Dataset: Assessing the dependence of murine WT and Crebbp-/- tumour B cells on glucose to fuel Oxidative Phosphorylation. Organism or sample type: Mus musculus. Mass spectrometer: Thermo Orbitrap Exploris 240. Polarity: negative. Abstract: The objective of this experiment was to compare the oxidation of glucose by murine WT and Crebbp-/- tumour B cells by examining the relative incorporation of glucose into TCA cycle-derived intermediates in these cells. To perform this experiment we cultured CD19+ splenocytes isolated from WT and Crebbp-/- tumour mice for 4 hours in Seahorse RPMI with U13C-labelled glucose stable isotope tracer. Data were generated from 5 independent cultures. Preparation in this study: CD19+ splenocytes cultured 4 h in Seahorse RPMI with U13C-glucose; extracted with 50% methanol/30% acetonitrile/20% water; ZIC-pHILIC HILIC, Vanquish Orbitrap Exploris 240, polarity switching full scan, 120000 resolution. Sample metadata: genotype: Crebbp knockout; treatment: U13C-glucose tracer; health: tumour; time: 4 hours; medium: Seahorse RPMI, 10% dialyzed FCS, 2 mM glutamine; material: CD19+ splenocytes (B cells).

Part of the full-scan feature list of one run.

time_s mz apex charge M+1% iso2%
448 125.004 8.5e4 - - -
448 304.980 6.9e4 - - -
448 312.087 5.4e4 - - -
448 793.046 5.3e4 - - -
448 176.028 4.9e4 - - -
448 341.979 4.7e4 - - -
448 183.066 3.9e4 - - -
448 124.012 3.9e4 - - -
448 734.117 3.8e4 - - -
448 733.124 3.7e4 - - -
448 609.102 3.4e4 - - -
448 215.129 3.2e4 - - -
449 195.906 1.5e5 - - -
449 272.883 1.5e5 - - -
449 286.978 1.1e5 - - -
449 285.002 9.6e4 - - -
449 272.007 7.2e4 - - -
449 289.002 5.0e4 - - -
449 166.051 4.8e4 - - -
449 239.112 4.4e4 - - -
449 216.088 3.9e4 - - -
449 168.067 3.6e4 - - -
449 608.110 3.4e4 - - -
449 151.040 3.3e4 - - -
450 337.091 1.6e5 - - -
450 174.017 1.6e5 - - -
450 418.000 1.4e5 - - -
450 381.110 3.7e4 - - -
450 207.066 3.5e4 - - -
450 259.082 3.1e4 - - -
450 239.140 2.9e5 - - -
450 379.146 9.4e4 - - -
450 318.096 7.0e4 - - -
450 364.092 3.9e4 - - -
450 460.048 3.7e4 - - -
450 564.997 3.4e4 - - -
451 91.050 5.0e5 - - -
451 208.017 7.3e4 - - -
451 629.089 7.2e4 - - -
451 171.006 5.5e4 - - -
451 211.010 4.4e4 - - -
451 483.096 4.1e4 - - -
451 221.021 3.8e4 - - -
451 207.030 3.1e4 - - -
451 505.106 3.1e4 - - -
452 88.040 5.3e5 1 6 5
452 316.135 1.3e5 - - -
452 165.058 1.0e5 - - -
452 388.068 6.7e4 - - -
452 371.160 6.7e4 - - -
452 124.011 6.2e4 - - -
452 591.179 4.7e4 - - -
452 136.052 3.4e4 - - -
453 130.062 1.3e5 - - -
453 396.164 1.2e5 - - -
453 277.059 1.1e5 - - -
453 488.147 5.5e4 - - -
453 543.161 4.4e4 - - -
453 229.972 3.8e4 - - -
453 547.187 3.5e4 - - -
454 316.146 4.7e4 - - -
454 757.271 3.5e4 - - -
455 341.150 1.8e5 - - -
455 355.182 1.3e5 - - -
455 319.106 7.3e4 - - -
455 568.165 4.6e4 - - -
455 250.064 4.3e4 - - -
456 166.057 9.8e4 - - -
456 353.043 6.0e4 - - -
456 524.139 4.0e4 - - -
456 382.206 3.6e4 - - -
456 166.061 3.4e4 - - -
456 607.252 3.2e4 - - -
456 269.964 3.2e4 - - -
457 106.041 2.0e5 - - -
457 165.058 1.1e5 - - -
457 83.025 7.2e4 - - -
457 328.155 4.6e4 - - -
457 91.030 3.4e4 - - -
457 168.043 3.2e4 - - -
459 272.019 9.8e4 - - -
459 421.168 9.8e4 - - -
459 290.029 7.7e4 - - -
459 268.071 7.4e4 - - -
459 470.009 4.2e4 - - -
459 399.124 3.7e4 - - -
460 355.098 1.8e5 - - -
460 250.037 1.4e5 - - -
460 632.256 7.0e4 - - -
460 266.038 5.6e4 - - -
460 305.994 5.4e4 - - -
460 298.914 3.8e4 - - -
460 527.132 3.4e4 - - -
460 395.090 3.2e4 - - -
460 264.037 3.0e4 - - -
461 377.142 3.9e5 1 13 10
461 154.947 2.6e5 - - -
461 174.955 9.5e4 - - -
461 343.063 8.9e4 - - -
461 198.954 8.8e4 - - -
461 276.932 6.7e4 - - -
461 240.022 6.3e4 - - -
461 122.968 5.4e4 - - -
461 167.054 5.1e4 - - -
461 156.943 4.7e4 - - -
461 258.921 4.6e4 - - -
461 292.016 4.4e4 - - -
461 288.058 3.9e4 - - -
461 222.915 3.9e4 - - -
461 294.096 3.5e4 - - -
461 162.960 3.4e4 - - -
462 206.047 4.3e5 1 6 -
462 232.925 1.9e5 - - -
462 195.906 1.8e5 - - -
462 117.929 1.4e5 - - -
462 272.883 1.3e5 - - -
462 281.978 1.3e5 - - -
462 173.958 1.2e5 - - -
462 108.012 7.8e4 - - -
462 208.935 4.8e4 - - -
462 297.056 4.7e4 - - -
462 166.059 4.7e4 - - -
462 328.925 3.5e4 - - -
462 310.902 3.4e4 - - -
463 319.100 8.3e4 - - -
463 312.011 7.2e4 - - -
463 220.936 3.2e4 - - -
464 331.145 1.4e5 - - -
464 96.985 3.3e4 - - -
464 434.089 3.1e4 - - -
464 410.042 3.0e4 - - -
465 154.062 2.6e5 1 9 -
465 356.087 1.3e5 - - -
465 292.059 1.1e5 - - -
465 276.064 6.3e4 - - -
465 273.008 4.7e4 - - -
465 350.079 3.3e4 - - -
465 334.105 4.5e5 1 11 -
465 207.036 2.0e5 - - -
465 397.004 9.4e4 - - -
465 589.220 6.4e4 - - -
465 325.125 5.1e4 - - -
465 241.012 5.1e4 - - -
465 225.034 4.8e4 - - -
465 166.051 4.1e4 - - -
465 394.097 3.9e4 - - -
465 545.193 3.8e4 - - -
465 322.113 3.6e4 - - -
465 378.119 3.6e4 - - -
465 299.044 3.4e4 - - -
465 284.053 3.2e4 - - -
466 503.146 8.6e4 - - -
466 502.157 5.2e4 - - -
466 168.015 4.9e4 - - -
466 357.077 4.5e4 - - -
466 94.982 3.7e4 - - -
466 540.164 3.1e4 - - -
467 131.046 4.8e5 - - -
467 320.026 1.0e5 - - -
467 229.044 6.5e4 - - -
467 335.082 5.9e4 - - -
467 185.042 5.4e4 - - -
467 538.101 5.0e4 - - -
467 351.060 4.9e4 - - -
467 460.110 3.1e4 - - -
468 201.019 1.5e5 - - -
468 329.087 1.2e5 - - -
468 265.021 9.6e4 - - -
468 345.023 9.0e4 - - -
468 540.176 5.3e4 - - -
468 126.020 5.2e4 - - -
468 230.039 5.2e4 - - -
468 476.109 4.8e4 - - -
468 314.110 4.6e4 - - -
468 319.078 4.0e4 - - -
469 127.051 4.3e5 - - -
469 481.164 4.1e5 1 16 -
469 567.238 3.4e5 1 20 8
469 475.147 2.3e5 1 14 -
469 459.170 1.8e5 1 20 -
469 692.253 1.8e5 1 29 -
469 735.289 1.7e5 1 34 -
469 329.078 1.6e5 - - -
469 145.066 1.1e5 - - -
469 321.024 8.9e4 - - -
469 649.216 7.6e4 - - -
469 643.198 7.3e4 - - -
469 670.258 6.3e4 1 48 -
469 627.221 5.7e4 - - -
469 778.326 5.2e4 - - -
469 497.128 4.8e4 - - -
469 497.138 4.2e4 - - -
469 143.046 4.0e4 - - -
469 243.039 4.0e4 - - -
469 860.303 3.9e4 - - -
469 170.046 3.8e4 - - -
469 213.113 3.5e4 - - -
469 854.286 3.2e4 - - -
469 327.013 3.2e4 - - -
469 342.998 3.2e4 - - -
